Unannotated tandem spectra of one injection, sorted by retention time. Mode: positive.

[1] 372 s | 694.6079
694.6177, 100
441.3211, 14
80.9471, 12
692.6101, 12
629.9223, 10
439.3248, 9
281.8501, 9
675.6021, 9
354.9856, 9
647.1946, 8
691.4081, 8
471.8007, 8
563.6716, 8
585.5400, 8
577.6263, 8
245.0395, 7
312.2957, 7
342.7755, 7
633.5323, 7
301.0006, 6
567.7153, 6
264.1419, 6

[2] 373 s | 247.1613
124.0862, 100
125.0947, 15
206.1399, 8
165.1174, 8
148.0831, 6
124.0505, 5
132.9883, 5
189.0945, 4
212.8399, 4
223.9221, 4
162.9078, 3

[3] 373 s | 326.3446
326.3439, 100
314.0854, 9
80.9424, 9
118.9680, 9
324.3212, 8
284.2879, 8
285.2963, 8
245.8930, 7
243.8792, 6
304.6903, 6
261.8950, 6
285.0744, 5
324.2328, 4

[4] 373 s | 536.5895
282.2807, 100
299.3067, 45
281.2953, 30
534.6025, 11
283.2818, 8
284.8131, 8
284.3331, 7
213.0170, 7
534.4124, 6
190.8722, 6
534.4518, 6
327.8215, 6
254.2514, 6
284.2792, 6
478.5252, 6
301.7623, 5
127.9287, 5
382.7933, 5
533.3908, 5
179.0070, 5
216.0138, 5
260.8201, 5

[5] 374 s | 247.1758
124.0861, 100
125.0879, 11
80.9440, 10
163.0062, 8
107.9669, 7
165.1120, 7
187.9955, 6
219.0968, 6
124.0584, 6
189.1181, 6
162.9073, 6
207.1484, 4

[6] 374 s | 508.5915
149.0231, 100
256.2601, 100
442.7292, 92
204.9804, 87
249.9276, 87
311.2993, 87
328.7994, 79
308.8578, 77
311.2485, 77
257.9280, 72
309.9380, 72
358.2061, 72
140.9021, 64
307.8677, 64
437.2145, 64
309.0172, 59
340.9619, 56
242.8529, 49
429.3125, 44
506.5048, 41

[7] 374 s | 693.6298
440.3195, 100
675.5980, 99
439.3196, 48
677.5920, 48
676.6036, 47
691.5950, 47
531.2963, 46
85.1032, 41
165.0158, 40
311.2964, 38
313.0700, 38
358.8157, 38
460.7718, 34
268.9976, 33
624.6262, 33
90.9754, 31
223.8573, 30
345.2346, 30
637.1472, 30
122.9433, 29
293.2574, 29
515.8003, 29

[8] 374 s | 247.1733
124.0868, 100
125.0916, 41
185.8934, 13
206.1465, 10
163.9648, 9
80.9530, 9
149.0839, 8
162.9028, 8
189.1164, 8
213.0063, 8
209.8787, 5
107.9665, 5

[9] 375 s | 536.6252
282.2798, 100
299.3052, 73
281.2981, 16
283.2846, 13
471.7856, 11
489.8000, 11
120.0272, 8
508.8148, 8
534.5975, 7
168.0664, 7
107.9668, 6
220.0413, 6
422.8945, 6
440.7179, 6
380.8195, 6
381.8220, 6
533.2962, 6
335.1550, 6
361.7836, 6
459.2762, 6
284.3446, 5
180.1020, 5

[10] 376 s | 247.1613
124.0858, 100
107.9669, 11
206.1397, 11
165.1156, 9
134.9903, 8
125.0900, 7
247.1621, 4

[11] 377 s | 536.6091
536.6145, 100
282.2782, 8
299.3087, 7
281.2968, 5
80.9477, 4
534.5884, 2
487.8083, 2
533.4580, 2
365.1648, 2
300.3093, 1
370.2516, 1
489.7979, 1
372.1687, 1
478.3149, 1
124.0490, 1
318.7863, 1
496.9448, 1
325.8330, 1
421.2305, 1
516.4498, 1
490.8116, 1
381.8122, 1

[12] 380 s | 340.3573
340.3607, 100
125.1343, 9
139.1062, 8
338.3409, 7
80.9463, 7
338.1988, 7
227.0338, 7
96.9231, 7
180.8969, 6
323.3246, 6
247.2336, 6
304.2919, 6
322.3266, 6
138.9019, 6
210.1958, 4
240.2356, 4
231.0658, 4

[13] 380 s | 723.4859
685.4350, 100
663.4459, 36
686.4347, 34
664.4535, 11
607.4073, 10
551.3338, 9
552.3323, 9
496.2647, 8
608.3939, 7
721.6562, 6
453.7192, 6
204.1538, 5
495.2622, 5
197.0668, 4
503.2099, 4
165.0127, 4
439.2057, 4
80.9441, 4
251.8845, 4
328.9207, 4
607.2623, 4
668.6792, 4

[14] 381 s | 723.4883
685.4385, 100
663.4528, 31
686.4417, 28
664.4523, 15
551.3241, 12
552.3287, 12
607.3854, 11
687.4327, 10
495.2677, 9
439.2067, 8
496.2693, 7
383.1366, 6
685.3699, 5
80.9451, 5
609.3970, 5
497.2614, 5
665.4566, 4
383.3180, 4
184.8913, 4
344.8438, 4
608.4041, 4
669.4824, 4

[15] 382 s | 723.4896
685.4344, 100
663.4533, 39
686.4373, 36
607.3893, 16
664.4578, 12
551.3255, 11
495.2636, 10
608.4010, 9
665.4654, 6

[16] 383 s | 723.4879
685.4356, 100
686.4369, 31
663.4587, 20
551.3268, 18
607.3919, 18
664.4592, 11
495.2701, 9
608.3889, 5
665.4557, 4
687.4460, 3

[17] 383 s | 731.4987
687.4434, 100
686.4391, 72
688.4460, 34
168.0722, 12
727.4598, 12
482.3933, 10
375.2915, 9
267.1264, 9
443.9544, 9
686.8055, 9
364.7926, 9
663.4635, 9
706.4599, 9
686.2966, 8
80.9490, 8
390.9327, 8
425.2087, 8
498.9005, 8
232.9994, 8
440.8365, 7
548.8673, 7
627.2933, 7

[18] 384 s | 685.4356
685.4360, 100
458.3122, 1

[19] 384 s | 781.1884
781.1848, 100
432.0911, 8
773.0270, 7
357.0735, 7
778.4393, 6
360.0400, 6
742.9525, 6
371.1030, 6
587.2985, 6
519.1406, 6
356.0670, 6
123.0897, 5
663.4592, 5
227.0408, 5
341.0118, 5
96.9217, 5
285.0596, 4
668.9329, 4
777.4777, 4
571.8026, 4
607.3991, 4
80.9435, 4

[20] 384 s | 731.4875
687.4417, 100
686.4319, 57
688.4433, 12
200.9795, 11
510.7237, 11
675.3450, 8
689.4459, 8
310.0860, 8
401.0812, 8
490.2523, 8
331.8686, 7
422.7072, 7
343.7873, 7
405.0704, 7
507.3965, 7
647.7427, 7
670.7935, 7
235.0783, 6
364.0268, 6
423.3102, 6
434.3027, 6
443.7153, 6

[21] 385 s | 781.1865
781.1871, 100
372.1034, 6
371.1037, 4
281.0522, 4
373.0894, 4
223.0670, 4
355.0670, 3
225.0411, 3
266.9948, 2
431.0870, 2
356.0732, 2
429.0973, 2
357.0645, 2
446.1270, 2
505.1266, 2
447.1098, 2
358.0718, 2
285.0086, 1
297.0941, 1
299.0560, 1
507.1230, 1
341.0169, 1

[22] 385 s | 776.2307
371.1047, 100
355.0722, 59
429.0912, 32
372.1028, 26
299.0630, 25
356.0726, 25
341.0156, 24
223.0638, 24
503.1050, 23
445.1231, 22
297.0856, 21
357.0637, 19
298.0895, 17
446.1179, 16
281.0520, 15
447.1162, 12
300.0608, 10
301.0632, 9
359.0258, 9
373.1046, 9
430.0901, 8
285.0044, 7

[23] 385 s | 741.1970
299.0630, 100
429.0884, 63
281.0536, 60
359.0270, 59
503.1087, 58
300.0618, 52
355.0681, 52
415.0386, 50
167.0590, 43
360.0300, 35
685.4296, 34
225.0424, 33
505.0976, 32
149.0444, 30
147.0649, 21
504.1080, 21
341.0217, 20
430.0854, 20
357.0800, 18
239.0944, 18
431.0908, 18
149.0671, 18

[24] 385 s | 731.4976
687.4372, 100
686.4417, 63
731.5065, 26
688.4474, 19
384.1937, 12
301.0712, 11
542.9301, 9
496.8514, 9
295.9055, 9
666.8735, 9
685.4503, 9
263.2339, 8
530.9847, 8
390.9690, 8
564.3853, 8
365.0214, 7
593.5263, 7
495.2444, 7
310.7689, 7
686.9395, 7
728.5742, 6
467.9092, 6

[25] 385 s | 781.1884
781.1885, 100
371.1034, 8
373.0986, 7
372.1035, 6
357.0717, 5
355.0706, 5
446.1236, 3
430.0944, 3
356.0699, 3
504.1043, 2
223.0685, 2
429.0893, 2
445.1247, 2
447.1195, 2
300.0623, 2
297.0905, 2
360.0312, 2
374.1009, 2
506.1076, 2
225.0479, 2
359.0298, 2
224.0663, 2

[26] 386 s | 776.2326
371.1042, 100
355.0702, 60
223.0626, 59
372.1023, 41
429.0951, 39
445.1196, 35
341.0202, 27
299.0648, 27
359.0297, 22
373.0995, 22
297.0847, 22
356.0704, 20
446.1222, 19
267.0037, 18
281.0514, 15
447.1221, 15
503.1135, 14
225.0427, 13
505.1006, 11
430.0968, 10
357.0750, 8
415.0467, 8

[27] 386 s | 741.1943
299.0641, 100
359.0280, 50
281.0521, 41
503.1150, 35
685.4394, 34
282.0519, 24
149.0448, 23
221.0839, 23
429.0907, 22
415.0474, 20
355.0750, 20
360.0293, 19
239.0952, 19
686.4288, 18
344.9732, 15
431.0991, 12
148.0664, 12
504.1017, 12
300.0636, 11
328.9739, 11
147.0639, 10
283.0346, 10

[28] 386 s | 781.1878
781.1907, 100
447.1253, 9
371.0955, 8
299.0690, 6
209.0275, 6
430.0910, 6
446.1274, 5
372.1051, 5
429.0948, 5
281.0550, 4
521.1492, 3
374.1060, 3
373.1147, 3
498.6009, 3
357.0696, 3
505.1044, 3
297.0826, 3
663.4533, 3
503.1061, 3
356.0621, 3
223.0634, 2
215.1396, 2

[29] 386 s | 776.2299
371.1017, 100
355.0730, 67
372.0994, 45
445.1154, 44
299.0655, 41
266.9982, 36
356.0683, 32
447.1163, 23
343.0166, 23
285.0059, 22
281.0551, 22
113.0718, 21
225.8839, 19
359.0253, 18
431.1027, 18
446.1200, 18
341.0174, 17
431.0742, 17
518.1031, 16
116.1070, 14
721.0483, 14
300.0653, 13

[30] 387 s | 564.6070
564.6097, 100
310.3112, 2
312.3276, 2
282.2726, 1
520.5968, 1
327.3427, 1
278.9158, 1
187.8960, 1
193.0800, 1
189.1476, 1
336.7731, 1
562.2711, 1
273.3141, 1
471.8379, 1
249.1833, 1
475.2067, 1
509.5859, 1
393.2232, 1
136.0548, 1
278.8222, 1
490.4685, 1
562.6384, 1

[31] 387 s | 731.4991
687.4451, 100
686.4463, 26
140.9056, 15
398.9461, 15
731.4882, 13
387.1662, 12
424.3022, 12
227.1254, 11
663.4681, 11
190.9040, 11
501.8723, 11
686.2250, 10
409.9435, 10
560.1183, 10
628.9321, 10
263.2372, 10
697.2657, 10
203.0298, 9
345.1443, 9
224.9999, 9
432.6997, 9
80.9398, 9

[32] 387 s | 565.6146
565.6135, 100
312.3271, 6
310.3070, 4
327.3372, 3
309.3026, 2
313.3260, 2
284.2988, 2
281.2882, 2
282.2851, 2
524.0410, 2
272.8826, 2
522.5981, 2
524.9500, 2
310.8933, 2
527.0053, 2
544.3796, 2
157.0798, 2
300.3147, 1
562.3396, 1
562.4430, 1
533.3992, 1
500.7891, 1

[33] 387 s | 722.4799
685.4361, 100
663.4566, 48
664.4545, 29
551.3250, 22
686.4450, 18
607.3922, 14
495.2640, 14
608.4012, 10
552.3372, 10
439.2067, 8
665.4658, 7
552.3694, 6
383.1432, 5
327.0744, 4
497.2709, 3
384.1413, 3

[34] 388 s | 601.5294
601.5248, 100
278.8048, 20
207.2281, 13
542.9623, 12
258.8947, 10
317.7759, 10
324.8707, 10
199.0075, 10
263.2472, 10
442.9027, 10
406.8822, 10
496.8785, 10
367.0429, 9
599.6123, 9
196.9743, 9
254.8223, 9
598.4076, 9
271.9331, 9
80.9461, 8
245.1606, 8
276.8129, 8
336.7627, 8

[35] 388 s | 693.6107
693.6190, 100
676.6185, 15
677.5981, 13
675.6193, 12
383.1355, 8
525.0916, 7
439.2490, 6
186.8885, 6
381.1169, 6
266.8440, 6
289.9159, 6
307.3380, 6
527.0064, 6
675.5804, 6
164.9895, 6
190.9044, 6
458.9082, 6
593.1809, 6
437.1913, 5
574.3785, 5
531.4180, 5
543.3253, 5

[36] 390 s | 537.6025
282.2795, 100
284.3294, 79
300.3050, 55
281.2995, 52
285.3353, 52
299.3100, 50
533.5917, 45
426.8006, 43
420.7171, 42
453.7938, 39
424.8003, 37
534.5851, 37
490.0655, 35
144.1039, 32
381.7994, 31
278.8280, 29
519.8837, 29
529.4691, 27
535.4337, 27
80.9501, 27
95.9141, 26
371.8222, 26

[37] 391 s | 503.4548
503.4584, 100
501.3791, 14
501.3250, 9
501.2510, 7
400.2239, 7
256.8241, 7
158.9568, 7
333.8441, 6
501.7119, 6
377.8563, 6
328.9243, 6
400.9645, 6
461.0535, 6
318.0050, 5
465.0060, 5
465.1869, 5
291.8714, 5
173.0284, 5
501.5083, 5
334.9267, 4
346.0158, 4
442.7936, 4

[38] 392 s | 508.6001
223.8835, 100
464.0592, 82
242.8425, 69
174.9406, 60
256.8201, 60
381.2532, 58
492.9222, 55
405.1660, 51
323.9718, 49
462.1290, 49
151.0709, 47
336.8003, 47
421.7484, 47
206.9014, 45
295.7968, 45
272.9651, 44
304.9766, 44
489.3638, 41
254.8340, 38
470.8801, 38
195.1003, 37
283.2631, 37

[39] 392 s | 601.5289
601.5287, 100
435.2163, 11
486.1185, 9
215.0059, 8
291.1271, 8
562.9626, 8
193.0204, 8
563.9732, 8
546.9252, 8
388.3258, 7
249.0732, 7
333.1721, 7
485.4024, 7
434.1978, 6
458.3781, 6
194.9916, 6
208.8222, 6
254.8059, 6
378.9666, 6
399.0405, 6
341.8003, 6
419.0020, 6

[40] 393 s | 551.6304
551.6311, 100
298.3462, 6
251.1406, 5
291.9020, 5
298.3027, 4
85.1049, 3
216.9684, 3
437.1817, 3
432.9240, 3
116.1069, 3
452.0728, 3
225.2249, 3
548.6172, 3
312.8293, 3
314.3057, 3
513.0210, 3
547.8414, 3
276.8789, 3
311.1285, 3
206.8844, 3
308.8219, 3
509.1232, 2

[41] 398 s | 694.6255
694.6168, 100
675.6024, 44
677.5875, 16
439.3186, 16
441.3211, 15
689.8837, 15
676.6065, 15
143.9700, 14
676.3973, 12
333.1588, 12
347.1836, 12
691.4232, 12
338.9555, 12
371.1584, 12
284.9029, 11
613.9205, 11
691.2455, 11
207.1432, 10
374.8779, 10
521.1879, 10
187.8988, 10
223.8964, 10

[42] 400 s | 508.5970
485.8040, 100
381.8013, 95
285.8357, 93
80.9436, 88
198.8632, 88
422.9453, 86
495.4000, 81
256.2650, 71
277.1444, 71
355.0222, 71
256.2925, 67
257.3058, 67
319.1580, 67
187.9486, 60
190.9007, 60
467.3349, 60
506.3241, 55
199.0002, 52
96.8832, 50
256.8293, 50
282.9062, 50
303.1784, 50

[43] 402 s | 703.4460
90.9763, 100
701.4103, 90
466.7875, 72
359.0352, 69
107.9663, 67
663.9413, 67
632.5039, 66
533.0089, 61
352.8338, 59
461.1034, 59
540.9229, 57
699.9874, 57
198.8773, 56
80.9377, 54
359.2264, 54
109.0643, 51
468.9904, 51
635.8823, 51
353.0680, 49
372.1010, 49
213.9852, 48
254.8242, 48

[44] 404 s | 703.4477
703.4485, 100
223.8867, 19
196.8667, 17
373.1075, 14
656.0135, 14
150.0486, 12
372.9561, 12
90.9756, 12
319.9342, 11
328.9079, 11
700.6187, 11
227.0398, 11
537.1899, 11
591.1003, 11
662.5886, 11
136.0484, 10
262.0397, 10
355.0635, 10
469.6935, 10
500.6558, 10
508.7550, 10
224.8957, 10

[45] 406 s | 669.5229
669.5244, 100
507.4130, 19
667.6341, 19
311.2911, 17
622.0316, 15
419.4962, 15
667.7010, 14
339.2378, 14
667.4964, 14
667.3438, 14
140.9068, 13
499.9232, 11
509.4241, 11
210.0683, 10
666.6510, 10
255.0683, 9
497.3015, 9
312.3043, 9
278.8187, 8
359.8889, 8
467.1973, 8
609.4116, 8

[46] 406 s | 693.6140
693.6140, 100
675.5980, 6
676.6147, 5
334.2672, 5
622.9473, 5
691.4797, 4
255.2469, 4
378.7233, 4
269.8637, 4
610.9838, 4
404.7260, 4
165.9303, 4
620.2638, 4
475.7837, 4
293.1249, 3
495.2251, 3
636.4571, 3
261.2173, 3
465.2148, 3
338.1296, 3
375.9226, 3
521.1417, 3

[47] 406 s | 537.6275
282.2802, 100
489.8063, 62
281.2912, 55
284.3301, 40
471.8060, 36
299.3033, 34
381.8022, 26
82.9423, 25
372.1704, 20
497.2957, 20
454.7937, 19
494.9268, 19
535.3328, 19
256.8244, 18
232.8607, 17
235.9757, 17
245.8676, 17
285.3250, 16
461.2497, 16
284.8069, 16
335.0939, 16
364.1720, 16

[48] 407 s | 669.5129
669.5212, 100
311.2936, 25
667.6457, 24
666.6169, 18
339.2269, 16
312.2910, 14
507.4094, 12
120.9849, 11
123.0423, 10
381.2983, 9
425.1875, 9
442.8446, 9
203.0479, 9
230.9814, 9
667.5215, 9
396.2272, 9
509.4405, 9
400.8786, 8
666.6635, 8
567.3730, 8
630.2971, 8
597.5209, 8

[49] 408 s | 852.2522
355.0735, 100
371.1043, 99
223.0657, 68
447.1253, 54
445.1132, 50
429.1086, 47
356.0702, 45
267.0006, 38
299.0739, 31
372.1071, 30
446.0923, 28
248.0131, 27
281.0545, 27
345.0277, 27
357.0682, 27
300.0613, 23
619.5448, 23
297.0928, 22
373.1034, 22
431.0945, 22
626.9471, 19
206.8855, 19

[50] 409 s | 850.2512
355.0724, 100
371.1012, 68
445.1245, 56
429.0825, 44
299.0605, 36
356.0715, 29
223.0619, 29
357.0698, 27
372.1045, 26
298.0821, 25
300.0611, 24
267.0022, 21
281.0531, 18
359.0276, 18
430.0952, 17
447.1289, 14
239.0958, 13
225.0549, 12
361.0216, 12
850.2442, 11
341.0239, 10
373.1031, 10

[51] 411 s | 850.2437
371.0980, 100
355.0681, 64
429.0933, 57
356.0683, 38
430.0795, 33
357.0715, 31
372.1019, 30
299.0662, 24
216.9193, 24
281.0520, 23
341.0180, 21
197.0643, 19
792.6204, 19
445.1106, 18
230.0221, 17
666.1868, 17
190.1076, 16
267.0168, 16
286.9874, 16
531.2533, 16
682.7333, 16
765.3934, 16

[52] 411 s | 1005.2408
1003.2499, 100
1005.2523, 44
355.0659, 18
372.1047, 15
447.1114, 13
709.7426, 13
378.0207, 12
168.9963, 11
846.9451, 11
208.8919, 11
302.1673, 11
289.0040, 11
868.1858, 11
151.0461, 10
283.0445, 9
461.2219, 9
865.0082, 9
945.9916, 9
546.6065, 9
381.3068, 9
608.5765, 9
637.7905, 9

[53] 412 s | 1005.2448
1003.2324, 100
1005.2447, 84
836.7599, 11
1003.1317, 11
448.1274, 10
181.0109, 9
280.0071, 9
323.7629, 9
589.6434, 9
502.6902, 9
513.9200, 8
485.3102, 8
561.7589, 8
827.8579, 8
902.8822, 8
225.1102, 8
288.9673, 8
254.8266, 7
433.0774, 7
209.9741, 7
251.1418, 7
1002.8386, 7

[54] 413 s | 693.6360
676.6093, 100
675.6071, 55
441.3174, 33
677.5781, 30
132.9874, 29
340.2289, 29
606.9890, 29
677.6052, 28
242.9371, 27
673.5730, 27
222.8824, 26
445.2432, 26
609.6511, 26
637.1359, 25
675.5164, 25
107.9654, 25
188.0086, 25
311.2913, 25
501.1683, 25
524.9203, 25
355.1538, 24
361.7762, 23

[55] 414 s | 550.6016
298.3488, 100
548.6083, 79
296.3326, 64
421.7647, 58
195.0970, 47
372.9871, 46
239.1536, 45
151.0472, 42
184.8944, 42
430.2932, 41
379.1150, 40
285.2220, 39
189.9032, 38
288.8401, 38
138.9055, 35
422.8983, 35
198.8691, 34
526.9897, 34
436.0944, 33
276.8528, 31
300.3016, 31
460.7749, 31

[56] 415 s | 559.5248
559.5179, 100
522.6031, 11
224.9983, 9
478.9978, 9
259.8107, 7
290.7830, 7
345.1379, 7
311.2953, 7
176.9798, 7
395.7825, 6
552.4594, 6
350.8107, 6
279.1562, 6
187.9922, 5
266.8550, 5
365.0623, 5
138.9065, 5
488.7931, 5
214.9924, 5
245.9337, 5
388.6764, 5
557.5719, 5

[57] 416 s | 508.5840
508.5785, 100
253.2646, 8
347.9622, 8
300.8064, 7
203.0281, 7
323.1662, 7
265.0977, 6
440.9634, 6
283.2677, 6
301.2151, 6
279.9175, 6
284.2943, 6
394.8865, 6
82.9428, 6
233.9110, 6
439.2049, 6
506.2807, 6
451.8119, 6
293.9965, 5
331.0198, 5
339.2573, 5
439.1562, 5

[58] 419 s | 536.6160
536.6118, 100
282.2816, 4
133.0146, 3
80.9485, 3
489.8043, 2
534.2407, 2
284.3315, 2
318.7986, 2
466.8248, 2
300.3112, 2
391.3273, 2
363.7919, 1
317.8024, 1
262.8537, 1
365.8096, 1
532.5634, 1
214.9670, 1
299.3077, 1
315.0266, 1
323.0866, 1
256.8220, 1
330.2415, 1

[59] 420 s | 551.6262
551.6306, 100
80.9470, 6
298.3515, 6
548.6406, 4
198.8742, 3
355.0701, 3
261.0128, 3
327.9215, 3
383.1919, 3
206.8905, 3
395.2016, 3
107.9652, 3
177.1084, 3
213.9845, 3
316.3103, 3
330.9154, 3
399.3217, 3
549.3840, 3
216.9244, 2
323.1606, 2
535.3323, 2
548.4351, 2

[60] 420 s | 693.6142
693.6116, 100
675.5959, 25
311.2999, 13
337.3351, 12
223.8884, 11
648.9333, 11
677.5819, 10
574.8427, 10
676.5948, 10
220.7902, 9
160.9825, 8
395.1735, 8
444.9030, 8
416.9713, 7
218.1375, 7
555.6538, 7
376.7997, 7
295.9123, 6
344.9812, 6
353.2684, 6
649.2294, 6
200.9529, 6

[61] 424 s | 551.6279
551.6328, 100
298.3465, 4
80.9486, 4
381.2851, 4
323.2056, 3
298.2827, 3
299.3509, 3
299.0194, 3
549.3038, 3
549.5842, 3
175.0464, 3
535.7382, 3
243.9971, 3
335.9259, 3
409.0247, 3
83.0215, 2
267.2835, 2
328.9384, 2
548.4653, 2
548.3696, 2
227.1330, 2
149.0605, 2

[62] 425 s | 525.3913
522.5966, 100
523.6028, 40
522.3118, 9
523.2940, 9
437.9240, 8
522.2719, 7
82.9456, 7
203.0574, 7
457.8262, 7
251.1128, 6
469.0658, 6
439.3396, 6
202.8554, 6
510.3987, 6
381.2953, 5
156.9961, 5
256.8191, 5
287.8983, 5
407.3162, 5
224.8618, 5
288.8359, 5
442.9163, 5

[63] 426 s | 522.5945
522.5975, 100
216.9245, 13
507.4195, 10
405.0410, 10
330.8505, 10
436.8279, 9
270.7747, 8
177.0179, 8
107.9662, 8
368.8055, 8
175.0049, 7
478.9904, 7
202.9946, 7
218.9264, 7
407.3491, 7
520.3334, 6
138.9038, 6
166.9250, 6
261.9589, 6
290.9636, 6
132.9896, 6
169.0303, 6

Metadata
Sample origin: Homo sapiens
Mass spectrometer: maXis
Run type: standard
Study: DrugMetabolism
Repository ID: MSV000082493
